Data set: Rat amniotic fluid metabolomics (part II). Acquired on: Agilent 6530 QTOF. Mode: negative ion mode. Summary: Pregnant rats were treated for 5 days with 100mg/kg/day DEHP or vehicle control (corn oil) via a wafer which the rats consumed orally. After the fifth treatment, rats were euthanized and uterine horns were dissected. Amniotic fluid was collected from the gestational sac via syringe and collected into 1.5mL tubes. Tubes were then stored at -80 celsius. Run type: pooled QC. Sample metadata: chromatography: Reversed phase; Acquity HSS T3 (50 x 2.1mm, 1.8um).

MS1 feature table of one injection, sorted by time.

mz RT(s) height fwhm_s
201.112 493 1.5e3 6
281.043 495 2.9e3 6
173.081 496 5.4e3 5
250.987 497 4.1e3 6
121.029 498 8.6e3 7
189.017 498 7.4e3 7
318.975 498 1.9e3 6
265.049 498 1.8e3 5
178.985 499 4.3e3 7
180.975 499 3.2e3 14
179.055 500 1.5e3 28
161.046 501 1.4e3 42
547.774 502 7.3e3 5
565.762 502 3.1e3 4
962.505 502 2.2e3 4
171.066 502 2.0e3 7
166.924 503 1.6e3 184
178.979 503 1.9e3 5
215.035 503 1.5e3 3
201.022 504 5.7e3 24
130.067 504 1.6e3 5
174.056 504 4.7e3 5
242.044 504 1.5e3 6
245.013 505 2.0e3 5
248.962 506 1.7e3 20
175.055 506 2.6e3 3
471.079 508 3.6e3 3
611.064 508 1.7e3 3
549.095 508 1.5e3 4
482.113 508 2.2e3 4
843.217 509 4.3e3 8
476.095 509 3.7e3 8
781.242 509 7.5e3 8
221.133 510 1.5e3 6
779.244 510 1.5e3 7
775.228 510 1.0e4 7
894.312 510 3.2e3 5
755.249 510 1.7e3 3
239.143 511 5.8e3 3
816.142 511 5.4e3 4
693.616 511 3.5e3 4
507.973 511 2.5e3 5
505.977 511 2.4e3 4
283.134 511 2.3e3 6
831.229 511 2.3e3 6
445.060 511 2.2e3 6
143.086 511 2.0e3 6
471.007 511 1.6e3 6
391.140 511 5.2e3 6
347.306 511 2.1e3 6
710.250 511 1.7e3 5
239.144 512 5.6e3 6
507.978 512 2.3e3 4
443.109 512 2.1e3 6
441.122 512 2.0e3 8
844.219 513 1.8e3 8
782.244 513 3.6e3 8
405.091 514 4.7e3 10
543.080 514 4.5e3 5
771.217 514 3.0e3 8
465.067 514 2.5e3 10
849.230 514 1.6e3 4
481.109 514 9.8e3 5
471.079 514 3.5e3 5
549.097 514 1.7e3 5
981.536 515 2.5e3 5
640.197 515 3.7e3 3
330.032 516 2.9e3 4
362.043 516 2.5e3 4
630.322 516 2.0e3 4
204.067 516 1.9e3 5
137.024 518 1.9e3 18
215.034 522 1.9e3 18
236.093 524 2.2e3 6
411.261 525 2.8e3 4
242.934 527 5.4e3 6
242.937 532 6.3e3 11
690.796 532 1.5e3 4
223.007 533 2.8e3 29
695.308 535 9.8e3 4
405.108 535 6.1e3 5
717.290 535 4.2e3 3
545.095 535 2.8e3 5
785.279 535 1.5e3 3
483.125 536 5.9e3 5
477.108 536 5.7e3 5
473.095 536 2.8e3 5
406.110 536 1.5e3 6
551.112 536 1.5e3 5
617.317 539 1.6e3 3
304.914 540 1.7e3 96
240.973 541 2.1e3 7
246.052 542 2.9e3 29
161.045 543 1.7e3 22
240.914 544 6.4e3 37
630.292 545 1.7e3 3
166.924 546 1.8e3 227
240.972 546 2.0e3 7
313.037 546 1.9e3 34
247.047 547 1.9e3 25
242.935 547 6.1e3 18
439.163 547 1.7e3 6
673.803 549 3.2e3 5
448.270 550 3.6e3 4
763.361 551 2.9e3 4
788.818 554 4.4e3 4
785.809 554 4.0e3 5
687.319 556 3.4e3 5
197.023 559 1.4e3 48
197.081 560 7.8e3 5
728.380 560 2.5e3 4
710.390 560 6.5e3 4
721.381 560 1.6e3 4
295.028 563 3.1e3 9
959.495 564 1.9e3 4
345.136 565 1.5e3 8
130.067 568 1.5e3 6
215.032 569 1.7e3 23
747.366 569 1.6e3 4
932.420 570 1.8e3 5
465.708 570 1.7e3 4
932.426 571 1.8e3 4
232.916 571 1.7e3 23
742.308 572 4.0e3 4
901.358 573 2.5e3 5
442.267 574 1.7e3 5
189.113 575 3.7e3 5
243.032 578 3.4e3 18
871.863 581 3.8e3 4
379.161 581 1.5e3 5
191.020 586 1.6e3 59
994.425 588 1.5e3 5
940.453 592 2.0e3 4
178.974 593 1.5e3 6
313.046 596 1.5e3 4
323.075 596 3.1e3 4
487.306 599 7.2e3 5
758.376 599 2.7e3 5
130.961 600 1.8e3 19
189.113 600 6.4e3 5
179.055 600 1.6e3 45
641.278 603 1.9e3 5
633.296 604 6.6e3 6
178.975 604 2.3e3 201
230.955 604 1.8e3 8
615.307 604 8.3e3 5
180.973 604 3.5e3 686
256.955 604 1.7e3 7
634.295 605 3.4e3 5
145.087 607 2.6e3 6
134.865 609 2.2e3 141
193.050 612 2.3e3 5
902.452 613 3.6e3 7
940.452 617 1.0e4 5
962.435 618 2.4e3 5
757.829 621 1.5e3 5
161.045 624 1.6e3 84
269.150 624 4.2e3 5
261.134 624 1.9e3 5
425.145 625 1.5e3 5
215.035 632 3.3e3 55
169.123 635 2.8e3 5
213.113 636 2.7e3 5
604.315 639 1.8e3 6
317.114 640 3.6e3 5
581.294 641 1.7e3 4
785.813 643 3.7e3 4
397.150 644 3.3e3 17
209.078 646 4.2e3 5
259.024 646 1.9e3 5
175.020 646 3.1e3 17
130.959 649 1.6e3 56
926.370 649 2.6e3 5
411.131 651 3.6e3 25
259.027 651 2.2e3 7
310.931 653 2.2e3 163
221.946 653 1.5e3 115
775.314 655 1.6e3 5
132.868 655 2.0e3 688
224.063 656 1.5e3 7
485.167 660 5.1e3 5
304.913 662 1.9e3 94
203.128 663 3.3e3 6
599.251 663 1.6e3 6
183.066 664 2.6e3 6
273.125 664 1.9e3 5
171.103 665 7.0e3 8
317.114 665 6.6e3 5
393.155 665 2.0e3 7
194.046 666 1.9e3 7
232.916 672 1.9e3 110
699.859 675 3.0e3 4
237.024 675 1.9e3 12
681.869 675 8.8e3 4
134.866 677 2.1e3 81
317.115 679 3.1e3 6
317.113 680 3.0e3 5
273.124 680 2.3e3 5
383.154 681 3.4e3 12
310.930 685 2.2e3 28
